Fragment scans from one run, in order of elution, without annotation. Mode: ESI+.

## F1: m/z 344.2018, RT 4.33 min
106.0312|207 108.0453|200 134.0957|223 149.1073|202 163.0405|307 173.1019|204 187.0900|228 192.0691|206 211.0940|293 226.1308|190 228.1407|195 249.1338|199 300.1377|218 301.1481|195 308.1307|190 328.1311|207 342.1892|359 344.2024|999

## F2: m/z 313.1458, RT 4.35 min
120.0795|355 122.0959|340 159.0990|316 160.0408|437 163.1273|334 181.1370|437 196.1053|331 204.1104|363 207.1538|343 208.1023|999 229.1381|402 236.0984|904 253.1377|340 260.0966|523 278.1048|564 295.2044|697 296.1544|357 311.1996|428

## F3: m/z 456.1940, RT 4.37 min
111.0467|124 129.0566|72 139.0404|111 146.0827|174 147.0465|999 148.0490|180 148.0776|84 163.0412|81 194.1202|70 201.1092|72 204.0666|69 244.1017|86 256.1284|69 263.1397|69 291.1457|74 293.1040|226 315.1546|88 425.1486|79

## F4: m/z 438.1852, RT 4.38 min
127.0394|632 139.0428|334 146.0830|288 147.0462|999 147.0926|407 148.0485|249 156.0858|268 164.0727|296 178.0484|251 180.1039|249 189.1064|243 192.0673|276 192.1045|257 238.0791|296 243.1173|271 293.1122|288 307.1278|401 318.1461|243

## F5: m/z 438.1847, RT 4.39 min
111.0461|300 119.0525|304 121.0695|235 134.0943|280 146.0845|330 147.0457|999 189.1038|231 192.0719|235 194.1320|239 199.0932|280 208.1417|269 221.0977|280 222.1155|257 259.1136|237 267.1488|255 277.1222|270 332.1545|263 436.2209|295

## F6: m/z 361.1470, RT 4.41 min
108.0648|580 133.0791|569 177.1410|730 191.1578|796 205.1051|542 208.1322|526 231.1239|500 233.1693|665 245.1677|615 251.1821|546 257.1353|503 275.1799|511 290.1084|588 341.2109|738 343.1414|596 345.1864|622 359.1741|999 359.2202|964

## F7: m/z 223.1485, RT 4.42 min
93.0585|464 94.0632|116 108.0695|226 109.0780|344 120.0722|188 121.0780|124 125.0489|474 126.0513|121 133.0768|76 147.0950|299 148.1031|162 149.1109|203 166.0760|83 167.0869|89 177.1411|999 178.1471|105 182.0880|203 223.1496|908

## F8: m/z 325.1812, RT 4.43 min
115.0556|262 133.0771|303 166.0914|250 174.0916|204 175.1270|847 176.1354|213 177.1185|227 189.0647|230 193.0992|197 202.1252|608 220.1261|207 221.1321|999 243.1539|347 277.1625|211 289.1625|335 307.1656|221 309.1800|207 325.1811|638

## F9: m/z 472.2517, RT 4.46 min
127.0406|173 147.0468|215 147.0931|176 153.0744|192 163.0403|329 191.1255|199 222.1172|999 223.1237|179 253.1277|203 254.1074|172 267.1068|193 268.1217|208 293.1870|260 310.2107|218 357.1658|190 469.2247|253 470.2030|248 470.2437|199

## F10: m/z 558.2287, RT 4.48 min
127.0391|189 147.0470|999 222.1144|115 241.0959|117 248.1169|282 271.0641|214 287.1124|126 293.1111|179 294.1026|156 302.1566|119 338.1583|116 356.1702|146 431.2311|151 543.2222|125 555.2568|118 555.2949|146 556.1996|122 556.2598|199

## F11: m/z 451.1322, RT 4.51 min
107.0530|201 127.0417|161 144.0800|175 148.1169|149 149.0249|432 153.0206|574 190.0900|147 202.0867|158 215.0733|565 235.1462|149 243.0697|999 244.0692|201 271.0651|330 289.0773|547 319.1323|167 377.1743|207 397.1388|143 449.2322|229

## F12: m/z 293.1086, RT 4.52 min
91.0562|79 119.0509|374 120.0549|22 147.0471|999 148.0507|131 189.1056|24

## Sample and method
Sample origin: Solanum tuberosum
Mass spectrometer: maXis Impact
Method: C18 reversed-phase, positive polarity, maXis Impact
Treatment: Chips
Strain: All Red
Material: potato tuber
Flesh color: Red
Title: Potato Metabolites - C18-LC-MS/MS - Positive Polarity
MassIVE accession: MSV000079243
